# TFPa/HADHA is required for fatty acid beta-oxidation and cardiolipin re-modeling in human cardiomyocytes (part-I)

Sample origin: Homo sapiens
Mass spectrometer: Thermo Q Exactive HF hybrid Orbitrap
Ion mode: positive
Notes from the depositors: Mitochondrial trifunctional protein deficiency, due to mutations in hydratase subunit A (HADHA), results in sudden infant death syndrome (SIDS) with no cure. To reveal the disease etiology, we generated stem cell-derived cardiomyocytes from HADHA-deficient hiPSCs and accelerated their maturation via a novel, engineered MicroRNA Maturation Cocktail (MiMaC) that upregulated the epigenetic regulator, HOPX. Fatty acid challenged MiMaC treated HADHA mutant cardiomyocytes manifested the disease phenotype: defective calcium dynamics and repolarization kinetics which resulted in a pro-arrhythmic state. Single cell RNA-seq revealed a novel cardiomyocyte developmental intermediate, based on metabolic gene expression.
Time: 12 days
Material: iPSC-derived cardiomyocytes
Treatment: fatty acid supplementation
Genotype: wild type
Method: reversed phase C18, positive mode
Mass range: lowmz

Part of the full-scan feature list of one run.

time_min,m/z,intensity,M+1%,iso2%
11.37,317.1149,5.3e5,12,-
11.37,893.7929,5.2e5,-,-
11.37,325.2204,2.5e5,-,-
11.37,227.2063,2.3e5,-,-
11.37,691.4181,2.2e5,-,-
11.37,492.4046,1.6e6,36,-
11.37,766.7651,5.7e5,57,-
11.37,187.0575,5.5e5,-,-
11.37,130.1533,3.0e5,-,-
11.37,918.7967,2.9e5,-,-
11.37,338.3417,2.7e5,-,-
11.37,1010.9005,2.6e5,-,-
11.37,210.0842,2.5e5,-,-
11.37,480.3957,2.5e5,-,-
11.37,771.7194,2.1e5,-,-
11.37,450.3580,2.1e5,-,-
11.38,211.1936,9.0e5,-,-
11.38,216.9227,5.8e5,-,-
11.38,279.1411,4.5e5,-,-
11.38,435.3218,3.4e5,-,-
11.38,198.1767,2.7e5,-,-
11.38,138.0914,2.4e5,-,-
11.38,254.8239,2.1e5,-,-
11.38,198.8623,1.9e5,-,-
11.38,429.2403,1.8e5,-,-
11.39,352.2483,1.3e6,-,-
11.39,381.2830,9.6e5,-,-
11.39,256.8207,2.8e5,-,-
11.40,226.9513,4.2e5,-,-
11.40,464.3734,4.1e5,-,-
11.40,239.2247,2.6e5,-,-
11.40,218.9198,2.3e5,-,-
11.40,919.8079,6.0e5,-,-
11.41,323.1965,6.7e5,-,-
11.41,213.2308,2.5e5,-,-
11.41,214.9540,2.3e5,-,-
11.42,225.2092,7.5e5,-,-
11.42,247.1666,3.2e5,-,-
11.42,920.8128,4.4e5,34,-
11.43,214.0706,2.6e5,-,-
11.44,945.8236,2.6e5,68,-
11.45,914.8539,1.1e6,74,25
11.46,885.7880,2.0e6,57,23
11.46,214.1018,8.0e5,-,-
11.46,990.9417,8.0e5,64,23
11.46,940.8703,6.2e5,60,32
11.46,135.0838,5.7e5,-,-
11.46,1003.9461,5.4e5,40,-
11.46,964.9243,5.0e5,74,15
11.46,1016.9581,4.4e5,58,-
11.46,961.8900,2.9e5,-,-
11.47,962.9069,2.4e5,76,-
11.47,936.8887,2.3e5,-,-
11.47,1029.9608,2.1e5,30,-
11.48,937.8195,1.7e6,76,20
11.48,963.8351,9.1e5,72,24
11.48,950.9110,8.1e5,78,37
11.48,1002.9424,6.5e5,-,-
11.48,130.1644,3.8e5,-,-
11.48,149.0302,2.6e5,-,-
11.50,976.9267,1.2e6,71,24
11.50,935.8749,5.3e5,-,-
11.50,927.7773,2.4e5,66,-
11.50,984.8943,1.8e6,73,26
11.50,129.1023,7.2e5,-,-
11.50,1028.9576,3.5e5,-,-
11.50,867.7768,3.4e5,-,-
11.50,353.2518,3.0e5,-,-
11.50,750.5582,2.1e5,-,-
11.50,893.7927,2.0e5,-,-
11.50,579.5347,1.7e5,-,-
11.51,214.1087,2.8e5,-,-
11.52,989.8505,4.1e5,77,36
11.52,151.0275,2.9e5,-,-
11.53,301.1945,2.4e5,-,-
11.53,149.0315,2.2e5,-,-
11.53,214.1457,2.0e5,-,-
11.53,206.8938,1.9e5,-,-
11.53,214.1119,1.8e5,-,-
11.53,214.0801,1.4e6,-,-
11.53,144.1747,9.0e5,-,-
11.53,130.1532,2.8e5,-,-
11.53,256.8206,1.9e5,-,-
11.53,214.9515,1.8e5,-,-
11.54,130.1648,2.7e5,-,-
11.54,213.1909,3.4e5,-,-
11.54,192.0735,2.7e5,-,-
11.54,158.1539,2.3e5,-,-
11.55,862.8224,9.6e5,68,-
11.55,1010.9113,9.1e5,74,29
11.55,780.7831,7.4e5,70,-
11.55,836.8065,6.5e5,47,-
11.55,888.8381,6.3e5,47,-
11.55,940.8691,2.7e5,-,-
11.55,210.0842,2.6e5,-,-
11.57,214.1018,1.0e6,-,-
11.58,746.6305,4.0e5,-,-
11.58,288.2764,3.9e5,-,-
11.58,809.7931,3.8e5,-,-
11.58,249.2578,3.7e5,-,-
